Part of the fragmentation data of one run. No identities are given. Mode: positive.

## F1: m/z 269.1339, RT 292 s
```
107.0889|145
109.1014|82
191.1751|170
210.0880|38
211.1961|71
219.2123|121
229.2192|391
230.2140|68
233.2322|116
235.1976|75
240.2405|85
247.2332|66
251.1264|71
267.1942|107
269.1333|999
```

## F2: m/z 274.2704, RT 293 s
```
117.0525|281
131.0879|163
151.1135|251
204.1333|183
215.1975|160
217.1330|202
229.1136|176
251.0826|287
257.1132|183
257.2141|108
257.2503|147
259.7280|72
272.2562|999
```

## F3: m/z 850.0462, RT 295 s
```
675.9767|51
807.9979|999
809.0057|136
850.0491|628
```

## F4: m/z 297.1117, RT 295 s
```
86.0554|154
117.0587|142
127.0254|44
131.0831|127
142.9301|54
143.1007|186
156.8486|44
159.0835|151
163.1105|90
167.1004|105
217.1632|159
220.2087|176
221.0878|49
240.2341|151
255.2282|269
256.2332|98
257.2453|132
279.2036|286
280.2259|107
297.1102|999
```

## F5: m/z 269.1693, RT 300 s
```
123.1180|290
131.9742|52
151.1045|363
153.1295|277
177.1708|212
188.8795|160
209.1839|216
211.2141|195
213.1633|260
229.2185|999
247.2210|558
```

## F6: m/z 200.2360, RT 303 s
```
145.1013|72
200.2366|999
```

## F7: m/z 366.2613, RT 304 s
```
111.1148|222
118.0844|243
137.0956|315
153.0956|218
156.1034|275
159.0742|202
161.0257|295
194.0889|202
229.1906|105
245.1856|73
261.1888|287
266.2386|101
267.1664|230
285.1509|206
287.1766|166
299.1736|275
299.2279|61
306.2462|154
307.1945|275
307.9177|73
310.2157|194
319.2073|202
323.1187|146
329.2449|150
341.1935|194
348.1014|384
348.2495|999
```

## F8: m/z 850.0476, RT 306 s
```
451.9523|48
563.9589|51
675.9764|77
808.0024|999
809.0092|238
850.0555|302
```

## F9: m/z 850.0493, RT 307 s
```
359.9474|45
543.9617|42
563.9645|46
675.9773|76
807.9991|999
808.9996|210
850.0527|471
```

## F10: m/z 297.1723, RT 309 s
```
85.0650|96
85.1017|999
86.1029|119
95.0834|88
99.0790|75
99.1143|213
107.0852|47
111.0778|66
113.1307|169
114.1340|58
137.1305|130
142.9987|210
144.0071|104
151.1494|84
161.0170|58
165.1297|54
175.1117|92
177.0932|60
209.1947|60
213.1715|96
219.2054|162
221.1133|145
223.1761|58
235.2050|48
239.2354|204
242.1944|54
251.2211|54
254.1257|68
255.2276|64
257.2445|131
277.2280|55
279.2286|166
295.1818|74
295.2181|70
297.1700|46
```

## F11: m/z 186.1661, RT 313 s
```
114.0919|208
126.0947|355
128.1028|649
128.1377|123
129.1026|270
130.9662|246
142.1216|611
142.9772|80
145.9294|232
151.0760|317
156.1400|350
161.1235|199
168.1409|999
168.1806|85
181.9509|199
181.9765|260
186.1655|322
```

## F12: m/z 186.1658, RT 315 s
```
128.1061|999
142.1187|234
156.1315|161
161.1258|122
168.1369|283
170.1507|178
```

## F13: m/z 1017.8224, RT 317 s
```
211.0966|97
268.2625|999
269.2682|176
321.1382|119
351.1461|60
371.3265|639
372.3260|137
385.2672|130
398.1697|58
457.2462|70
567.3450|112
580.0505|75
738.4706|42
739.4860|65
741.6413|263
742.6461|269
742.6933|58
743.6559|70
746.4856|70
998.6444|70
```

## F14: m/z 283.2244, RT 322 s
```
84.0825|94
95.0828|99
123.1131|94
133.0988|95
162.1336|82
203.1294|42
237.1831|82
237.2120|105
243.2251|181
265.2362|80
283.2260|999
```

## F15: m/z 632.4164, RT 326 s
```
127.1091|50
201.1256|44
277.2319|42
282.2800|44
300.2867|99
315.1302|42
318.2993|999
319.3045|112
321.1476|56
337.1072|148
351.1464|46
370.1560|46
475.2895|44
629.2471|94
630.2435|61
```

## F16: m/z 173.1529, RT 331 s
```
89.0600|61
90.0602|42
101.0590|37
103.0756|108
173.1516|999
```

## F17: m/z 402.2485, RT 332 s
```
133.0930|114
151.0971|99
180.1196|69
202.1523|41
219.1335|80
232.1238|78
292.2657|73
305.2669|999
306.2775|276
322.2969|158
343.2177|58
378.1883|65
386.1617|45
400.3101|65
402.2445|61
```

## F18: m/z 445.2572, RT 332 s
```
133.0866|169
151.0971|196
217.0461|72
227.0864|80
231.0478|54
246.1476|57
300.1122|44
304.9432|46
305.2690|999
306.2739|230
315.0693|57
323.3267|40
341.1558|41
342.3196|46
349.3095|110
361.1760|52
367.3219|62
369.1601|61
374.4211|43
385.1795|108
387.2416|44
400.2355|72
411.2869|59
417.2022|82
421.1103|64
445.2617|49
```

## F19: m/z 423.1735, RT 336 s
```
83.0894|121
123.0750|160
123.1137|158
143.0664|62
145.0746|93
201.1623|118
210.1794|141
236.8094|48
237.2152|56
238.2242|169
255.1603|262
299.1806|68
317.1991|107
318.2027|42
320.3162|203
327.2480|791
328.2696|245
341.2611|335
343.2138|616
344.2222|228
361.2223|352
373.2806|141
376.3161|93
407.2087|659
407.2707|110
420.2865|98
421.2515|146
423.1697|999
```

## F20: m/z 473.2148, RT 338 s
```
89.0616|17
133.0864|19
164.1030|16
171.0646|13
177.1079|17
187.1481|20
211.1664|18
215.1294|12
233.0855|22
233.1512|13
239.1513|137
240.1562|24
257.1321|12
260.1746|12
261.1810|15
262.1556|13
279.1810|13
287.1971|18
301.2640|20
301.3002|11
305.2111|15
325.2076|13
349.2356|20
353.2648|45
354.2684|12
367.1408|12
393.3222|88
394.3489|14
395.3317|15
405.1563|32
410.1602|15
439.2923|21
454.3307|17
469.2003|13
471.4036|13
473.2126|999
```

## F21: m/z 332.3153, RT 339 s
```
88.0746|245
119.0867|183
173.0931|143
177.1239|121
252.2097|190
253.2082|999
254.2162|179
272.2141|128
278.2860|183
291.2346|165
296.3017|256
300.7680|44
313.2805|205
314.2974|161
315.1982|421
315.2510|128
316.2358|165
329.6726|245
```

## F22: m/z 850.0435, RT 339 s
```
317.9442|45
319.9303|106
371.2781|122
383.9610|48
391.9333|46
473.2145|40
523.9671|50
544.9687|48
655.9745|43
675.9771|113
693.9837|41
808.0017|999
808.9453|53
809.0070|173
850.0543|463
```

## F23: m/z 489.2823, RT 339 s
```
155.1859|93
195.1245|187
289.1076|41
289.2206|45
291.1815|43
349.2931|999
350.2917|224
367.1735|54
410.3455|93
411.2122|50
```

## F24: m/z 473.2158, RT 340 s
```
133.0829|68
239.1473|123
353.2687|51
393.2621|28
393.3212|666
394.3210|219
395.3275|39
473.2135|999
```

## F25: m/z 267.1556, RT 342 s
```
99.0799|126
121.0995|88
189.1081|36
195.1211|92
204.1767|79
209.1931|92
231.1401|67
233.2007|79
249.1873|129
250.1814|88
251.2017|420
267.1571|999
```

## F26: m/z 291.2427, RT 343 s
```
87.0510|352
95.0823|408
96.0805|401
99.0463|633
109.0991|802
121.0982|401
137.1301|999
141.1013|274
177.1286|485
189.1671|232
213.1870|225
219.1749|267
231.2034|914
248.2343|577
249.1804|373
274.2238|534
275.2188|162
```

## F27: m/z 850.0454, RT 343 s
```
113.0336|42
184.0764|44
236.9585|59
251.1285|41
319.9347|42
517.2485|62
561.2753|56
563.9588|86
675.9749|120
807.9977|999
808.9928|124
810.0133|47
850.0520|211
```

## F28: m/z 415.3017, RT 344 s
```
133.0667|251
158.0732|58
184.0747|76
279.1118|78
281.1404|139
282.1358|34
296.3003|67
323.1694|47
329.0891|46
352.1544|50
355.2000|34
368.2977|61
387.1720|49
392.1452|16
395.3156|38
405.1822|66
413.2260|41
413.3067|53
415.3021|999
```

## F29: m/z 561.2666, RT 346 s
```
133.0862|139
177.1131|77
243.2300|50
287.2590|44
327.2012|111
441.3195|50
457.3087|36
481.3724|847
482.3759|299
483.3805|35
561.2673|999
```

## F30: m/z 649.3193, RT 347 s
```
89.0590|10
133.0853|29
177.1086|28
297.2390|44
298.2424|8
349.2275|8
377.1980|10
415.2577|15
529.3689|106
530.3699|43
531.3751|8
549.3826|8
569.4275|198
570.4254|55
571.4278|24
649.3190|999
```

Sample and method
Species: Homo sapiens
Mass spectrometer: maXis
Preparation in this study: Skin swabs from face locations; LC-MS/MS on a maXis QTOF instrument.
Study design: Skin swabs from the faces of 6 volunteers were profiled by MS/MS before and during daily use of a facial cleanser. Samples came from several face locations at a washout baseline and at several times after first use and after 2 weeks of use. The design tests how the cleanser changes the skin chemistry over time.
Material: facial skin swab
Time: day 14, 84 hours after use
Treatment: Colgate facial cleanser
Dataset: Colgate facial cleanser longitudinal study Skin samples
